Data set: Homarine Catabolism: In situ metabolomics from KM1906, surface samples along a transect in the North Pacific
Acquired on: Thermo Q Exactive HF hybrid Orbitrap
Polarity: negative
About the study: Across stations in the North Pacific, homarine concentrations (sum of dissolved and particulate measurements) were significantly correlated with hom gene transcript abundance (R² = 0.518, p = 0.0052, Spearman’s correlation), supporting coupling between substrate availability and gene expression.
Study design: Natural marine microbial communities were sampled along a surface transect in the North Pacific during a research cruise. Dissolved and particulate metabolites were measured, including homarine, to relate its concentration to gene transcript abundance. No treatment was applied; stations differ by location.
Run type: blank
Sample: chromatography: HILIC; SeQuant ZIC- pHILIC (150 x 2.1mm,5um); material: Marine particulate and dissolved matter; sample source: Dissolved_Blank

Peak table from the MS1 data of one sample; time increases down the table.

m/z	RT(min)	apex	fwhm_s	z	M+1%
172.062	19.40	1.6e5	31	-	-
202.073	19.40	1.5e5	11	-	-
150.030	19.40	1.4e5	16	-	-
320.896	19.40	1.2e5	114	-	-
108.056	19.40	1.1e5	22	-	-
276.932	19.40	1.1e5	47	-	-
178.061	19.40	1.1e5	19	-	-
147.030	19.40	1.0e5	12	-	-
120.019	19.40	9.4e4	34	-	-
398.873	19.40	8.2e4	115	-	-
176.046	19.40	7.6e4	11	-	-
203.093	19.40	6.9e4	7	-	-
93.017	19.40	5.6e4	10	-	-
200.986	19.43	6.2e4	7	-	-
123.952	19.43	4.4e4	6	-	-
151.062	19.45	5.2e4	11	-	-
227.062	19.46	9.4e4	31	-	-
268.925	19.46	8.1e4	11	-	-
77.968	19.46	7.6e4	7	-	-
436.858	19.46	6.1e4	12	-	-
216.921	19.46	5.9e4	9	-	-
280.903	19.46	4.8e4	6	-	-
140.977	19.48	4.6e4	16	-	-
159.067	19.49	3.2e5	18	-	-
111.055	19.49	2.3e5	8	-	-
187.062	19.49	2.1e5	9	-	-
166.061	19.49	1.7e5	13	-	-
69.008	19.49	1.6e5	5	-	-
146.071	19.49	1.5e5	40	-	-
201.078	19.49	1.2e5	17	-	-
138.030	19.49	1.2e5	21	-	-
184.062	19.49	1.1e5	22	-	-
188.057	19.49	1.1e5	11	-	-
216.089	19.49	1.0e5	26	-	-
76.987	19.49	1.0e5	11	-	-
174.067	19.49	9.5e4	23	-	-
165.040	19.49	7.7e4	14	-	-
87.019	19.49	7.1e4	20	-	-
196.935	19.49	6.7e4	20	-	-
158.046	19.49	5.9e4	11	-	-
196.062	19.49	4.7e4	9	-	-
110.024	19.51	5.9e4	11	-	-
119.060	19.53	6.6e4	10	-	-
165.018	19.53	6.0e4	16	-	-
215.082	19.53	5.7e4	8	-	-
98.035	19.53	5.5e4	6	-	-
82.960	19.53	4.1e4	8	-	-
161.082	19.54	9.7e4	26	-	-
225.089	19.54	8.0e4	15	-	-
235.121	19.57	6.8e4	9	-	-
108.039	19.57	6.0e4	7	-	-
112.998	19.57	5.6e4	16	-	-
141.055	19.57	4.2e4	6	-	-
190.073	19.59	1.2e5	21	-	-
116.079	19.59	5.1e4	6	-	-
406.902	19.60	9.1e4	57	-	-
170.027	19.60	4.8e4	10	-	-
212.240	19.63	1.4e5	18	-	-
139.050	19.63	1.1e5	20	-	-
71.013	19.63	7.4e4	34	-	-
109.941	19.63	5.3e4	28	-	-
135.055	19.65	7.3e4	10	-	-
88.003	19.65	7.0e4	15	-	-
228.050	19.65	6.9e4	7	-	-
216.921	19.65	6.4e4	10	-	-
183.102	19.66	7.4e4	14	-	-
228.088	19.66	6.5e4	7	-	-
133.059	19.66	5.9e4	8	-	-
143.070	19.68	8.5e4	20	-	-
74.992	19.70	6.6e4	7	-	-
99.044	19.70	4.9e4	14	-	-
158.943	19.71	7.7e4	19	-	-
117.019	19.71	7.4e4	46	-	-
220.936	19.73	7.2e4	17	-	-
129.091	19.74	2.3e5	98	-	-
358.881	19.74	1.2e5	20	-	-
436.858	19.74	7.5e4	15	-	-
124.021	19.74	6.2e4	19	-	-
63.961	19.74	4.3e4	8	-	-
137.035	19.76	1.9e5	6	-	-
93.008	19.76	1.9e5	6	-	-
127.050	19.76	1.2e5	6	-	-
77.968	19.77	4.7e4	15	-	-
74.992	19.79	6.7e4	20	-	-
157.086	19.79	6.0e4	8	-	-
234.921	19.80	7.3e4	18	-	-
268.925	19.82	6.6e4	7	-	-
184.937	19.83	8.0e4	20	-	-
328.925	19.83	7.6e4	9	-	-
256.236	19.83	6.3e4	12	-	-
228.050	19.83	4.3e4	8	-	-
102.055	19.85	8.5e4	80	-	-
392.864	19.85	5.4e4	7	-	-
61.115	19.87	2.1e5	18	-	-
88.003	19.87	8.5e4	10	-	-
206.163	19.87	5.0e4	7	-	-
227.063	19.88	1.1e5	17	-	-
61.009	19.88	6.9e4	20	-	-
178.962	19.88	5.1e4	8	-	-
196.935	19.90	7.4e4	72	-	-
